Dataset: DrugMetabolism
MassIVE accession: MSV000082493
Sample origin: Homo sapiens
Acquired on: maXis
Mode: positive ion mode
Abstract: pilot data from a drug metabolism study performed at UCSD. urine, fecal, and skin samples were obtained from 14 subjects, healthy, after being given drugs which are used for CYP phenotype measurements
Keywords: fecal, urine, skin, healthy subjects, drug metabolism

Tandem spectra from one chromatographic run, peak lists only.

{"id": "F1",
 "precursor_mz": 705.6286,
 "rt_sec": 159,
 "productMz": [83.028, 84.043, 126.053, 132.985, 173.130, 175.034, 201.121, 301.174, 334.985, 342.170, 420.730, 432.943, 455.766, 456.254, 483.275, 518.901, 534.844, 595.308, 595.644, 600.369, 610.735, 614.322, 644.004, 644.975, 646.028, 674.832, 680.706, 703.913],
 "y": [54, 54, 147, 91, 117, 69, 67, 60, 58, 58, 52, 60, 71, 85, 60, 91, 65, 75, 87, 60, 54, 69, 1000, 85, 60, 89, 60, 216]}

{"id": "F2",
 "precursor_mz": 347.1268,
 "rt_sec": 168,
 "productMz": [136.070, 149.068, 151.098, 152.016, 168.100, 179.025, 180.046, 181.046, 198.058, 199.062, 200.056, 247.079, 280.145, 284.942, 298.056, 313.184, 329.109, 329.142, 345.113, 345.183],
 "y": [100, 66, 370, 53, 211, 53, 188, 36, 1000, 126, 122, 39, 68, 37, 42, 46, 44, 44, 39, 49]}

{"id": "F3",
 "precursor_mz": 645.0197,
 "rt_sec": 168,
 "productMz": [129.102, 135.001, 164.922, 175.032, 216.070, 258.064, 287.048, 312.962, 327.184, 350.947, 358.080, 398.201, 437.019, 458.961, 474.976, 519.164, 558.177, 559.095, 612.164, 626.127, 629.172, 643.302],
 "y": [957, 702, 532, 681, 659, 553, 404, 574, 787, 809, 596, 1000, 489, 914, 553, 659, 362, 809, 340, 702, 511, 362]}

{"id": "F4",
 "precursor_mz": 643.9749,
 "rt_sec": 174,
 "productMz": [83.021, 154.964, 271.210, 273.186, 298.158, 308.876, 332.966, 332.998, 337.245, 338.990, 340.990, 346.230, 412.286, 413.291, 430.300, 431.307, 435.929, 444.875, 451.168, 468.811, 498.795, 530.164, 552.852, 556.040, 578.912, 605.936, 622.732, 641.287],
 "y": [438, 328, 422, 438, 344, 469, 453, 469, 1000, 438, 297, 422, 922, 281, 547, 484, 453, 406, 438, 344, 406, 438, 422, 516, 359, 281, 625, 344]}

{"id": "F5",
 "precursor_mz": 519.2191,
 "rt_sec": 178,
 "productMz": [199.021, 213.932, 243.220, 301.934, 305.210, 343.185, 344.184, 345.197, 347.058, 371.005, 378.940, 385.076, 385.200, 416.830, 423.072, 441.373, 442.122, 445.142, 455.178, 456.820, 462.112, 462.977, 495.184, 516.251, 516.792, 519.225],
 "y": [272, 110, 97, 84, 50, 1000, 84, 144, 44, 63, 76, 52, 102, 92, 47, 105, 118, 42, 68, 50, 44, 44, 52, 76, 65, 628]}

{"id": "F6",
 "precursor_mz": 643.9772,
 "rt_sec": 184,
 "productMz": [133.087, 261.076, 285.053, 285.093, 316.996, 337.258, 345.204, 394.827, 414.189, 426.141, 447.095, 453.208, 461.224, 466.350, 468.267, 470.283, 484.749, 495.802, 498.939, 510.820, 538.796, 542.790, 544.432, 562.885, 569.268, 575.838, 577.826, 612.337],
 "y": [845, 756, 978, 667, 667, 422, 578, 533, 511, 600, 756, 556, 556, 689, 600, 378, 400, 511, 756, 711, 978, 667, 733, 689, 733, 645, 356, 1000]}

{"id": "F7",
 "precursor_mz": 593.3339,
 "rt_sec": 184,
 "productMz": [90.980, 143.054, 164.067, 283.140, 297.187, 330.904, 333.215, 341.887, 343.167, 344.168, 345.174, 357.097, 358.964, 362.870, 410.069, 467.246, 468.249, 469.249, 502.044, 525.792, 548.001, 559.021, 589.566, 591.145, 591.214, 591.321, 591.685, 593.338],
 "y": [53, 52, 62, 56, 43, 47, 49, 50, 446, 276, 105, 71, 44, 49, 44, 81, 220, 140, 50, 44, 49, 44, 46, 52, 47, 646, 49, 1000]}

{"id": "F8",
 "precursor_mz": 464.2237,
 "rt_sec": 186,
 "productMz": [114.952, 204.069, 227.182, 238.082, 259.152, 265.015, 282.856, 286.157, 288.148, 297.123, 298.115, 302.124, 303.963, 304.782, 333.164, 362.915, 362.941, 380.086, 404.200, 404.315, 407.819, 407.972, 420.954, 423.988, 446.207, 447.448, 451.254, 464.220],
 "y": [104, 78, 72, 49, 78, 66, 95, 104, 75, 415, 75, 58, 81, 66, 109, 58, 81, 66, 124, 78, 52, 75, 69, 92, 75, 118, 89, 1000]}

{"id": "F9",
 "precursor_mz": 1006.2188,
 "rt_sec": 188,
 "productMz": [267.144, 385.212, 387.133, 460.185, 498.829, 528.820, 582.713, 584.900, 644.016, 644.992, 645.040, 715.005, 765.044, 765.916, 772.288, 832.624, 850.534, 860.830, 876.770, 883.426, 886.743, 904.211, 906.617, 928.500, 951.463, 957.007, 962.659, 994.281],
 "y": [62, 48, 74, 60, 54, 56, 68, 52, 1000, 103, 131, 58, 105, 72, 48, 72, 68, 48, 54, 58, 50, 44, 44, 62, 99, 72, 66, 68]}

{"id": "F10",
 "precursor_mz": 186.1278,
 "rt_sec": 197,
 "productMz": [75.026, 77.009, 90.040, 95.015, 99.061, 121.069, 127.095, 143.998, 145.105, 147.098, 163.113, 164.106, 165.110, 181.124, 186.125],
 "y": [62, 101, 72, 66, 86, 49, 315, 76, 230, 66, 1000, 91, 60, 93, 210]}

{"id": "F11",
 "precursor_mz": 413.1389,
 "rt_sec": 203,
 "productMz": [85.042, 139.112, 142.939, 147.111, 185.096, 203.179, 209.115, 213.160, 224.057, 227.127, 283.042, 305.074, 308.254, 314.945, 321.157, 326.976, 352.185, 391.759, 393.308, 395.227, 407.430, 413.134],
 "y": [74, 95, 1000, 122, 101, 149, 81, 54, 68, 162, 91, 81, 81, 101, 105, 101, 64, 88, 95, 98, 105, 159]}

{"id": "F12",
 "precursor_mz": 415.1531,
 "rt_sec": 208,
 "productMz": [83.024, 83.050, 133.103, 135.002, 135.116, 142.938, 144.932, 201.113, 243.204, 253.188, 255.979, 259.029, 288.122, 296.913, 303.173, 325.171, 340.991, 354.437, 377.214, 379.351, 384.892, 385.119, 390.315, 393.169, 400.254, 413.156, 413.229, 413.298],
 "y": [116, 94, 79, 79, 85, 1000, 68, 94, 68, 85, 113, 54, 99, 88, 71, 116, 68, 65, 79, 57, 108, 82, 57, 79, 68, 79, 68, 94]}

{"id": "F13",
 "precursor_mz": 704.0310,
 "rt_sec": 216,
 "productMz": [223.067, 294.783, 360.915, 386.321, 423.190, 440.885, 440.997, 455.064, 458.866, 467.736, 499.146, 534.943, 542.842, 545.957, 577.999, 588.921, 593.831, 595.979, 620.710, 644.009, 644.782, 645.002, 658.825, 661.078, 662.993, 667.017, 669.161, 683.032],
 "y": [115, 47, 121, 63, 112, 77, 134, 82, 55, 88, 71, 58, 77, 49, 93, 63, 63, 79, 96, 1000, 47, 392, 71, 85, 118, 68, 60, 63]}

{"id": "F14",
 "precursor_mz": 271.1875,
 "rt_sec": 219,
 "productMz": [80.946, 82.942, 83.021, 107.965, 181.101, 201.051, 241.129, 248.094, 255.158, 271.187],
 "y": [29, 32, 41, 32, 24, 39, 33, 41, 110, 1000]}

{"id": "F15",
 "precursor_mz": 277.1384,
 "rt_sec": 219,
 "productMz": [273.000, 277.137],
 "y": [73, 1000]}

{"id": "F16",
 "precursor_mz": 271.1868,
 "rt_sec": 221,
 "productMz": [83.020, 191.120, 230.245, 231.004, 240.198, 251.141, 253.906, 256.235, 256.261, 265.924, 271.190],
 "y": [164, 99, 151, 134, 108, 155, 73, 177, 147, 108, 1000]}

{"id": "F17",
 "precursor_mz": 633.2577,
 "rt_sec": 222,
 "productMz": [135.003, 167.082, 173.105, 223.079, 242.104, 255.110, 286.131, 289.120, 299.137, 301.107, 301.157, 325.135, 326.123, 393.160, 416.907, 429.159, 430.166, 447.001, 455.192, 460.307, 472.287, 518.970, 585.965, 594.323, 595.006, 631.247, 631.340, 633.255],
 "y": [71, 105, 79, 98, 105, 248, 181, 105, 338, 126, 98, 64, 109, 93, 119, 112, 188, 69, 67, 71, 67, 76, 98, 90, 71, 67, 141, 1000]}

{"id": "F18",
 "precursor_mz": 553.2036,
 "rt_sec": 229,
 "productMz": [120.004, 209.161, 248.062, 288.201, 301.195, 331.161, 332.163, 349.176, 375.177, 377.166, 378.169, 383.186, 412.729, 418.815, 435.047, 447.468, 471.184, 487.192, 489.194, 490.174, 511.004, 513.281, 553.201],
 "y": [105, 116, 85, 91, 57, 48, 96, 57, 68, 572, 255, 108, 57, 167, 68, 74, 57, 204, 57, 45, 105, 91, 1000]}

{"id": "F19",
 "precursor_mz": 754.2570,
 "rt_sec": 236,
 "productMz": [160.921, 257.131, 286.131, 298.130, 299.138, 300.135, 302.145, 329.093, 330.908, 409.061, 438.116, 450.110, 451.113, 452.111, 456.123, 457.126, 468.130, 469.125, 479.851, 584.260, 585.263, 586.267, 586.291, 592.561, 637.918, 733.919, 736.251, 737.271],
 "y": [58, 62, 367, 83, 1000, 127, 59, 80, 59, 62, 54, 285, 95, 93, 146, 54, 336, 85, 54, 965, 343, 85, 75, 64, 56, 58, 91, 67]}

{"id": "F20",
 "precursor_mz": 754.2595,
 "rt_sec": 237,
 "productMz": [142.028, 255.139, 273.123, 286.132, 299.137, 300.141, 301.133, 317.093, 329.087, 341.173, 394.985, 438.122, 450.116, 452.127, 468.132, 470.135, 484.511, 546.916, 562.102, 584.268, 585.264, 586.266, 636.001, 647.060, 666.444, 736.232, 737.259, 749.560],
 "y": [58, 48, 49, 332, 1000, 234, 63, 127, 55, 60, 48, 78, 428, 71, 114, 51, 63, 46, 51, 699, 323, 114, 52, 48, 55, 77, 94, 91]}

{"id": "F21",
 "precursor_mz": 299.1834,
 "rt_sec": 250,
 "productMz": [111.115, 238.221, 253.177, 254.176, 260.830, 297.165, 299.180],
 "y": [45, 51, 104, 41, 40, 58, 1000]}

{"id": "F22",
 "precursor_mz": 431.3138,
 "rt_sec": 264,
 "productMz": [121.062, 125.059, 149.094, 159.120, 173.129, 177.126, 189.124, 189.162, 191.145, 195.118, 211.989, 226.931, 241.164, 243.215, 255.271, 269.184, 299.234, 305.104, 306.252, 317.245, 348.954, 349.155, 377.288, 395.292, 396.292, 405.829, 413.236, 413.295],
 "y": [306, 289, 355, 529, 587, 273, 273, 314, 281, 347, 297, 397, 380, 273, 297, 273, 289, 339, 297, 297, 347, 281, 793, 1000, 587, 289, 281, 289]}

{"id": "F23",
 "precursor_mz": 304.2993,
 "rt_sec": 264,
 "productMz": [133.100, 176.892, 201.136, 210.187, 212.237, 224.147, 273.072, 302.306],
 "y": [810, 833, 429, 595, 476, 500, 1000, 547]}

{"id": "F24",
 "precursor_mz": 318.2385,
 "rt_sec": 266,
 "productMz": [132.886, 172.945, 194.117, 277.053, 296.163, 307.106, 318.239],
 "y": [88, 71, 100, 76, 132, 106, 1000]}

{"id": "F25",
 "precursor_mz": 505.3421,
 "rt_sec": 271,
 "productMz": [133.047, 136.958, 145.102, 177.127, 185.045, 215.005, 243.136, 262.065, 323.749, 323.974, 332.868, 332.941, 336.921, 354.855, 355.231, 424.870, 437.129, 442.663, 450.981, 462.745, 471.201, 471.308, 482.128, 487.339, 502.115, 503.269, 503.342],
 "y": [556, 407, 537, 426, 407, 389, 352, 611, 537, 815, 426, 593, 315, 537, 778, 537, 593, 481, 593, 333, 463, 500, 759, 1000, 500, 648, 630]}

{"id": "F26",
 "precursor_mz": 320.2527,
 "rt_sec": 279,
 "productMz": [81.068, 125.986, 300.935, 303.264, 305.254, 317.163, 318.298, 320.257],
 "y": [87, 82, 67, 62, 69, 46, 62, 1000]}

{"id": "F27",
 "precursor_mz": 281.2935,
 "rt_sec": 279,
 "productMz": [85.104, 89.063, 104.895, 133.102, 193.125, 198.186, 263.231, 267.904, 275.152, 279.231, 281.295],
 "y": [76, 52, 78, 87, 90, 130, 52, 80, 85, 42, 1000]}

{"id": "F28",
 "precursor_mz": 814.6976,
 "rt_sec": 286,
 "productMz": [80.950, 180.979, 184.072, 185.077, 273.122, 278.882, 388.209, 401.232, 412.166, 422.011, 433.223, 479.861, 547.268, 552.123, 580.121, 612.772, 641.087, 643.940, 695.815, 698.116, 728.695, 729.258, 755.295, 777.691, 796.153, 808.487, 810.639, 814.696],
 "y": [37, 50, 1000, 48, 57, 58, 55, 53, 50, 39, 69, 46, 57, 37, 37, 46, 44, 35, 57, 44, 55, 46, 39, 39, 58, 39, 48, 170]}

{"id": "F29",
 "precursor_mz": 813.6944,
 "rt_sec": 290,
 "productMz": [80.950, 104.102, 105.112, 183.974, 184.070, 203.063, 322.237, 324.983, 368.264, 425.342, 485.168, 492.886, 514.788, 517.220, 532.116, 608.967, 626.364, 635.813, 649.691, 659.290, 667.398, 675.827, 698.418, 706.199, 749.281, 810.507, 810.662, 813.682],
 "y": [44, 52, 66, 38, 1000, 44, 34, 48, 50, 50, 34, 38, 44, 55, 42, 59, 42, 42, 44, 31, 53, 45, 31, 48, 59, 52, 55, 222]}

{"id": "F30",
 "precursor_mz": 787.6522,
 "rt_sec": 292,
 "productMz": [184.069, 185.075, 293.878, 376.122, 413.198, 443.140, 477.244, 483.128, 488.332, 489.189, 514.208, 540.054, 553.748, 577.496, 584.100, 617.908, 664.293, 690.938, 723.231, 724.675, 724.988, 746.090, 754.738, 755.090, 759.024, 760.490, 769.654, 774.324],
 "y": [1000, 176, 114, 83, 69, 121, 93, 152, 90, 83, 76, 114, 76, 155, 69, 110, 69, 69, 62, 72, 100, 69, 114, 107, 69, 76, 128, 97]}

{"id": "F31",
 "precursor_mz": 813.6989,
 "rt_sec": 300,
 "productMz": [98.096, 184.072, 185.073, 303.136, 314.091, 413.272, 608.170, 734.226],
 "y": [34, 1000, 87, 32, 37, 39, 34, 34]}

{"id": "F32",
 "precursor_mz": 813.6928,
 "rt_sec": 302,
 "productMz": [125.002, 181.086, 184.074, 325.168, 519.089, 563.101, 695.125, 811.671, 813.687],
 "y": [75, 30, 1000, 36, 37, 46, 33, 79, 226]}

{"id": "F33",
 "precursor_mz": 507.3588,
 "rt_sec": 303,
 "productMz": [135.045, 156.957, 203.098, 213.089, 227.124, 229.005, 244.925, 256.267, 323.200, 323.258, 324.167, 326.215, 339.256, 340.244, 347.274, 434.365, 460.091, 462.123, 467.299, 473.362, 477.391, 478.282, 484.102, 487.251, 488.264, 505.354, 505.414, 507.361],
 "y": [114, 127, 144, 82, 124, 105, 88, 150, 163, 150, 91, 82, 239, 95, 105, 85, 78, 95, 85, 157, 82, 78, 114, 78, 144, 235, 101, 1000]}

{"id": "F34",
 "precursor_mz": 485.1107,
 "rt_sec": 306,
 "productMz": [82.944, 96.087, 109.108, 125.090, 133.982, 169.999, 171.135, 187.131, 192.931, 217.091, 223.064, 233.115, 245.219, 261.139, 263.231, 281.210, 281.238, 299.251, 340.233, 374.243, 415.357, 437.223, 449.222, 465.354, 469.306, 482.365, 483.320, 485.116],
 "y": [89, 84, 92, 89, 102, 92, 150, 84, 120, 89, 89, 81, 97, 92, 79, 79, 94, 145, 109, 125, 94, 79, 84, 79, 81, 79, 173, 1000]}

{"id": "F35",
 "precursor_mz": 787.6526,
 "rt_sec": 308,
 "productMz": [104.108, 127.005, 138.910, 159.004, 184.073, 185.077, 353.278, 391.271, 411.723, 441.897, 483.763, 493.343, 505.296, 508.103, 509.324, 536.335, 569.601, 628.220, 633.281, 648.241, 649.197, 660.154, 729.508, 740.641, 750.396, 770.683, 784.297, 785.721],
 "y": [38, 50, 47, 53, 1000, 90, 50, 37, 48, 103, 47, 50, 57, 43, 47, 57, 47, 58, 35, 35, 42, 53, 37, 37, 37, 35, 48, 65]}

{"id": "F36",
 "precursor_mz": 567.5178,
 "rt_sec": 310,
 "productMz": [90.976, 140.986, 185.012, 224.885, 238.945, 282.275, 283.264, 285.995, 300.298, 310.318, 316.231, 327.343, 334.085, 368.365, 371.119, 371.978, 381.117, 433.233, 453.788, 495.215, 497.403, 527.286, 529.420, 531.239, 545.291, 546.105, 565.550, 567.516],
 "y": [78, 108, 78, 85, 101, 128, 73, 73, 73, 113, 78, 256, 70, 83, 73, 101, 93, 83, 85, 90, 90, 106, 70, 85, 95, 75, 126, 1000]}

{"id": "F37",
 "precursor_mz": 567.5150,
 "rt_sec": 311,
 "productMz": [80.949, 90.976, 151.148, 198.186, 214.981, 215.127, 253.061, 267.918, 281.298, 282.299, 295.280, 299.191, 299.304, 310.308, 311.287, 324.110, 328.343, 341.318, 368.351, 412.712, 533.311, 535.334, 547.370, 549.513, 550.515, 565.332, 565.575, 567.520],
 "y": [76, 53, 70, 70, 62, 76, 60, 64, 66, 53, 51, 55, 176, 134, 64, 55, 62, 57, 51, 62, 70, 102, 57, 64, 187, 72, 96, 1000]}

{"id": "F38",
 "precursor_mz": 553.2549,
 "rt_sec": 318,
 "productMz": [111.121, 201.165, 218.167, 220.868, 241.089, 242.844, 251.197, 284.263, 298.336, 306.233, 319.314, 349.296, 349.409, 371.287, 419.165, 421.186, 459.257, 467.382, 490.266, 511.323, 517.306, 519.465, 521.429, 550.383, 550.632, 551.423, 551.612, 553.253],
 "y": [117, 80, 126, 86, 101, 86, 71, 80, 104, 89, 104, 83, 135, 71, 110, 83, 147, 110, 92, 86, 98, 74, 86, 215, 479, 77, 215, 1000]}

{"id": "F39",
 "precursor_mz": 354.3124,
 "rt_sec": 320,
 "productMz": [75.027, 79.020, 99.062, 117.071, 123.120, 124.123, 129.074, 131.083, 132.088, 147.083, 219.176, 220.868, 228.196, 261.221, 272.258, 293.268, 295.283, 307.269, 313.290, 314.052, 314.288, 319.293, 331.303, 332.305, 336.321, 349.316, 350.308, 352.260],
 "y": [73, 117, 83, 50, 80, 55, 101, 106, 131, 135, 71, 85, 62, 69, 73, 62, 190, 62, 693, 60, 62, 106, 1000, 397, 183, 202, 83, 94]}

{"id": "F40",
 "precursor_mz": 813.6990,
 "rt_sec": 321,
 "productMz": [184.072, 185.076, 186.077, 809.643, 810.659, 811.686],
 "y": [1000, 54, 35, 43, 32, 31]}

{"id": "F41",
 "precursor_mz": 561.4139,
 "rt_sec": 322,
 "productMz": [156.895, 161.138, 171.062, 190.021, 227.103, 251.194, 279.231, 282.276, 299.261, 301.197, 309.322, 310.304, 330.827, 337.216, 339.246, 371.187, 451.261, 470.302, 479.250, 496.235, 525.229, 527.312, 527.405, 541.266, 543.367, 558.455, 559.353, 559.479],
 "y": [397, 426, 412, 397, 397, 544, 485, 470, 485, 470, 368, 470, 456, 662, 514, 382, 382, 441, 368, 426, 529, 441, 470, 382, 720, 544, 1000, 720]}

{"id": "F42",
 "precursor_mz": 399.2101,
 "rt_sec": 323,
 "productMz": [156.134, 184.070, 185.116, 197.238, 226.810, 236.149, 265.220, 303.223, 311.300, 345.235, 360.196, 363.334, 367.266, 377.285, 399.212],
 "y": [59, 61, 41, 82, 63, 75, 48, 82, 66, 66, 79, 66, 93, 63, 1000]}

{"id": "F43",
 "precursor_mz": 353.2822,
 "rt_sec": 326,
 "productMz": [95.018, 99.065, 101.046, 125.019, 127.035, 127.089, 128.095, 131.091, 147.091, 176.981, 209.074, 252.869, 272.879, 303.092, 313.164, 313.292, 314.158, 314.294, 331.178, 331.306, 331.925, 337.331, 349.185, 349.306, 350.193, 351.213, 351.314, 353.278],
 "y": [42, 59, 56, 33, 40, 33, 64, 42, 45, 71, 41, 33, 30, 41, 115, 51, 49, 30, 96, 244, 70, 34, 68, 30, 62, 52, 31, 1000]}

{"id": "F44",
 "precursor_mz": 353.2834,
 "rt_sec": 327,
 "productMz": [83.086, 99.061, 113.077, 127.087, 129.069, 131.085, 136.091, 143.086, 171.991, 179.145, 203.020, 209.045, 230.868, 243.086, 283.100, 285.011, 295.282, 313.164, 313.292, 315.282, 323.344, 331.174, 331.308, 332.218, 335.139, 337.299, 349.194, 349.314],
 "y": [136, 119, 132, 123, 128, 144, 99, 111, 132, 115, 119, 99, 136, 136, 132, 123, 128, 160, 477, 165, 99, 189, 1000, 140, 103, 140, 123, 239]}

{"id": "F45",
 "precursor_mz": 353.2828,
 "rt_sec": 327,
 "productMz": [77.003, 81.071, 99.061, 101.046, 111.060, 114.081, 121.072, 121.103, 126.078, 131.087, 139.007, 140.984, 143.089, 171.000, 177.006, 177.089, 217.154, 221.228, 284.827, 295.243, 295.289, 308.899, 313.207, 313.294, 331.306, 349.185, 349.307, 351.251],
 "y": [170, 249, 358, 162, 162, 131, 175, 166, 162, 210, 135, 148, 166, 284, 201, 170, 162, 148, 153, 144, 245, 135, 135, 511, 1000, 249, 227, 358]}

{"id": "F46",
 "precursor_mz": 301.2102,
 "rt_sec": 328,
 "productMz": [80.951, 81.067, 85.103, 89.058, 174.988, 201.082, 215.146, 221.000, 226.186, 255.139, 258.245, 276.252, 284.113, 286.239, 298.878, 299.299, 301.209],
 "y": [63, 69, 162, 65, 63, 39, 50, 47, 56, 65, 151, 106, 43, 45, 48, 73, 1000]}

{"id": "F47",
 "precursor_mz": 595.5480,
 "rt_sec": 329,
 "productMz": [173.120, 181.077, 223.086, 247.044, 247.240, 259.200, 275.201, 277.210, 279.231, 313.289, 327.223, 336.253, 341.159, 374.192, 382.301, 391.200, 437.350, 464.404, 472.337, 559.463, 575.462, 577.550, 578.538, 580.552, 589.784, 592.528, 593.361, 595.550],
 "y": [76, 52, 66, 52, 50, 55, 50, 50, 58, 55, 55, 55, 55, 111, 52, 244, 70, 59, 64, 56, 73, 82, 99, 87, 56, 53, 90, 1000]}

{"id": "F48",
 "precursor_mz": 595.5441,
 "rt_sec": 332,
 "productMz": [95.079, 97.100, 133.100, 166.999, 167.110, 178.791, 196.863, 213.157, 242.853, 307.139, 351.174, 360.168, 391.189, 392.377, 406.362, 421.325, 427.358, 479.378, 483.258, 525.460, 555.315, 561.385, 577.546, 579.516, 592.403, 593.297, 593.444, 595.546],
 "y": [77, 124, 110, 75, 73, 61, 65, 59, 73, 71, 63, 69, 77, 69, 65, 65, 65, 67, 79, 69, 67, 77, 176, 85, 65, 75, 103, 1000]}

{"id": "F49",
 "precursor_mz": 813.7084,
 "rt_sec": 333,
 "productMz": [184.072, 185.071],
 "y": [1000, 42]}

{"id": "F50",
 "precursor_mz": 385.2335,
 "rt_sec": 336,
 "productMz": [117.098, 138.097, 143.958, 184.073, 193.001, 231.053, 242.846, 264.268, 338.261, 338.337, 361.144, 366.338, 383.178, 383.265, 383.309, 385.236],
 "y": [61, 87, 71, 110, 52, 100, 58, 84, 104, 61, 81, 113, 65, 104, 87, 1000]}

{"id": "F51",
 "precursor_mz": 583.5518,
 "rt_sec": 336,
 "productMz": [120.001, 137.059, 140.066, 153.095, 159.118, 191.145, 201.110, 223.083, 284.108, 287.126, 298.257, 299.136, 299.307, 300.011, 316.243, 340.824, 343.221, 361.233, 385.312, 393.874, 419.350, 437.366, 515.247, 519.268, 542.335, 558.331, 566.559, 581.432],
 "y": [708, 833, 667, 771, 479, 604, 458, 437, 583, 604, 500, 729, 625, 812, 958, 812, 917, 1000, 875, 542, 458, 708, 479, 458, 437, 458, 521, 625]}
